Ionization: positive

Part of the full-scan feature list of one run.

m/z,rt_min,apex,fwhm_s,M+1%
217.956,1.86,2.5e1,7,-
102.094,1.86,1.6e1,21,-
104.109,1.86,1.5e1,7,-
356.084,1.87,1.5e1,3,-
129.027,1.87,1.5e1,6,-
119.051,1.88,5.2e1,4,-
666.083,1.88,4.7e1,4,-
298.569,1.88,3.9e1,3,39
213.987,1.88,3.1e1,3,-
213.127,1.88,2.0e1,6,-
524.206,1.89,4.4e1,6,-
666.071,1.89,4.4e1,6,-
328.156,1.89,2.6e1,3,-
290.138,1.89,2.1e1,4,-
275.573,1.89,1.9e1,3,-
245.063,1.89,1.6e1,4,-
269.565,1.89,1.5e1,2,-
535.192,1.89,1.5e1,4,-
241.158,1.90,5.8e1,12,-
247.137,1.91,4.2e1,4,-
170.050,1.91,2.8e1,6,-
141.961,1.94,3.4e1,2,-
229.160,1.99,4.7e1,6,-
141.964,2.00,4.9e1,7,-
649.236,2.00,2.0e1,4,-
116.073,2.02,4.5e1,5,-
474.228,2.03,2.9e1,4,-
288.210,2.04,2.9e1,3,-
136.070,2.06,2.7e1,2,-
334.170,2.11,6.7e1,4,-
316.156,2.11,1.6e1,4,-
141.960,2.12,5.0e1,5,-
128.954,2.13,3.1e1,8,-
322.087,2.14,1.4e1,7,-
141.963,2.16,4.5e1,3,-
102.095,2.17,1.6e1,4,-
123.046,2.17,1.5e1,6,-
262.149,2.18,2.6e1,3,-
130.970,2.19,3.8e1,17,-
568.145,2.20,4.4e1,3,-
141.961,2.21,5.4e1,4,-
317.193,2.22,1.7e1,3,-
306.165,2.25,1.5e1,4,-
206.111,2.26,2.0e1,5,-
151.101,2.27,1.7e1,3,-
188.095,2.27,1.5e1,3,-
181.067,2.28,4.0e1,3,-
239.101,2.28,2.8e1,4,-
186.959,2.28,2.1e1,14,-
538.144,2.30,6.3e1,4,-
347.204,2.30,2.0e1,5,-
109.029,2.30,1.7e1,5,-
141.057,2.30,1.5e1,5,-
140.052,2.31,1.5e1,6,-
189.126,2.33,6.1e1,4,-
166.090,2.33,2.2e1,5,-
283.131,2.34,6.7e1,3,-
314.187,2.35,3.4e1,5,-
275.112,2.37,2.3e1,8,-
120.083,2.37,1.8e1,12,-
271.085,2.38,3.7e1,3,-
113.965,2.38,4.5e1,20,-
215.141,2.38,4.3e1,4,-
217.156,2.39,8.0e1,3,-
179.052,2.39,4.5e1,6,-
318.176,2.39,3.5e1,3,-
162.024,2.39,2.1e1,6,-
328.205,2.40,3.1e1,4,-
128.955,2.41,3.7e1,14,-
321.106,2.42,4.4e1,3,-
376.184,2.43,1.6e1,3,-
169.052,2.44,4.9e1,4,-
138.059,2.46,2.7e1,3,-
111.022,2.46,1.6e1,8,-
318.196,2.47,1.6e1,5,-
452.179,2.49,3.6e1,5,-
116.072,2.49,3.1e1,3,-
279.106,2.51,3.8e1,3,-
107.051,2.54,2.6e1,5,-
149.062,2.55,7.3e1,2,-
452.172,2.55,6.0e1,7,-
745.376,2.57,3.8e1,4,-
102.093,2.57,1.9e1,4,-
379.159,2.58,2.2e1,4,-
137.063,2.59,6.0e1,2,-
128.957,2.60,3.3e1,3,-
362.192,2.60,2.4e1,4,-
186.962,2.60,2.3e1,5,-
206.046,2.61,2.7e1,4,-
308.098,2.63,7.0e1,3,-
422.164,2.63,4.1e1,4,-
252.071,2.63,2.2e1,3,-
332.193,2.63,2.1e1,5,-
390.189,2.63,1.8e1,3,-
169.055,2.64,2.8e1,3,-
370.006,2.66,6.2e1,5,-
137.026,2.66,3.2e1,2,-
157.134,2.66,2.1e1,4,-
158.005,2.66,1.8e1,3,-
141.965,2.66,4.7e1,5,-
102.092,2.67,2.2e1,5,-
309.102,2.70,1.8e1,4,-
202.110,2.71,4.9e1,3,-
111.022,2.72,1.8e1,14,-
360.221,2.72,1.7e1,2,-
173.131,2.73,2.8e1,3,-
331.203,2.73,2.3e1,4,-
132.105,2.73,1.9e1,4,-
102.095,2.75,1.8e1,7,-
171.030,2.76,3.4e1,3,-
246.150,2.77,4.8e1,3,-
516.237,2.77,3.8e1,7,-
322.221,2.78,5.4e1,3,-
157.137,2.78,1.6e1,4,-
143.118,2.79,1.5e1,3,-
130.970,2.80,4.3e1,26,-
186.961,2.82,1.9e1,2,-
346.208,2.83,2.0e1,4,-
111.986,2.84,1.4e1,7,-
128.954,2.85,4.2e1,26,-
132.106,2.85,3.9e1,4,-
155.006,2.85,1.6e1,10,-
219.052,2.86,1.6e1,4,-
143.121,2.87,2.2e1,3,-
231.175,2.89,7.6e1,3,-
158.965,2.90,7.3e1,58,-
235.153,2.90,3.6e1,2,-
360.216,2.91,4.9e1,4,-
344.186,2.91,2.0e1,3,-
342.219,2.93,5.0e1,4,-
135.103,2.93,3.7e1,4,-
243.138,2.93,8.0e1,3,-
319.141,2.93,5.8e1,3,-
111.021,2.93,3.0e1,3,-
318.178,2.95,2.4e1,4,-
141.961,2.99,5.1e1,20,-
461.236,2.99,1.9e1,4,-
146.065,3.02,2.1e1,3,-
102.093,3.02,2.0e1,20,-
302.210,3.04,3.6e1,3,-
213.165,3.05,1.4e1,3,-
206.044,3.06,2.9e1,4,-
253.123,3.08,6.0e1,3,-
198.000,3.08,4.2e1,4,-
434.173,3.10,2.9e1,4,-
113.967,3.12,5.5e1,35,15
376.182,3.15,1.4e1,3,-
141.963,3.17,5.2e1,37,-
380.184,3.17,1.4e1,3,-
223.109,3.19,5.0e1,3,-
623.220,3.19,4.8e1,3,-
192.069,3.19,3.0e1,4,-
132.082,3.19,1.4e1,3,-
146.062,3.20,4.4e1,3,-
574.245,3.20,2.5e1,3,-
261.145,3.20,1.8e1,3,-
353.092,3.22,5.9e1,2,-
207.072,3.22,4.4e1,3,-
427.072,3.22,2.2e1,2,-
140.049,3.22,1.6e1,3,-
420.144,3.23,6.9e1,4,-
483.056,3.23,5.3e1,3,-
295.176,3.23,3.2e1,4,-
599.178,3.24,3.8e1,4,-
237.134,3.25,7.0e1,4,-
302.133,3.25,2.6e1,2,-
130.969,3.26,3.8e1,9,-
743.222,3.26,3.4e1,4,-
113.967,3.29,5.6e1,9,-
727.215,3.29,2.3e1,3,-
338.092,3.30,6.8e1,4,-
128.953,3.30,4.0e1,16,-
419.122,3.32,5.2e1,3,-
295.132,3.32,3.3e1,5,-
513.048,3.32,2.6e1,3,-
130.967,3.33,3.3e1,4,-
265.161,3.34,7.6e1,2,-
757.224,3.35,6.6e1,3,-
209.157,3.35,4.3e1,4,-
222.121,3.35,3.5e1,5,-
573.266,3.36,2.1e1,4,-
581.154,3.37,3.9e1,5,-
345.219,3.37,1.9e1,4,-
190.052,3.37,5.1e1,4,-
551.932,3.40,5.0e1,3,104
341.147,3.41,3.3e1,3,-
236.098,3.41,2.0e1,3,-
599.175,3.42,5.5e1,6,33
147.050,3.42,3.6e1,2,-
102.095,3.42,2.0e1,6,-
102.091,3.44,1.9e1,10,-
130.969,3.46,3.9e1,17,-
788.241,3.47,3.3e1,4,-
197.082,3.48,3.0e1,3,-
279.142,3.48,6.5e1,3,-
128.958,3.49,3.3e1,5,-
612.181,3.52,5.1e1,3,-
370.200,3.54,1.7e1,3,-
457.121,3.55,7.9e1,4,-
117.094,3.55,6.4e1,2,-
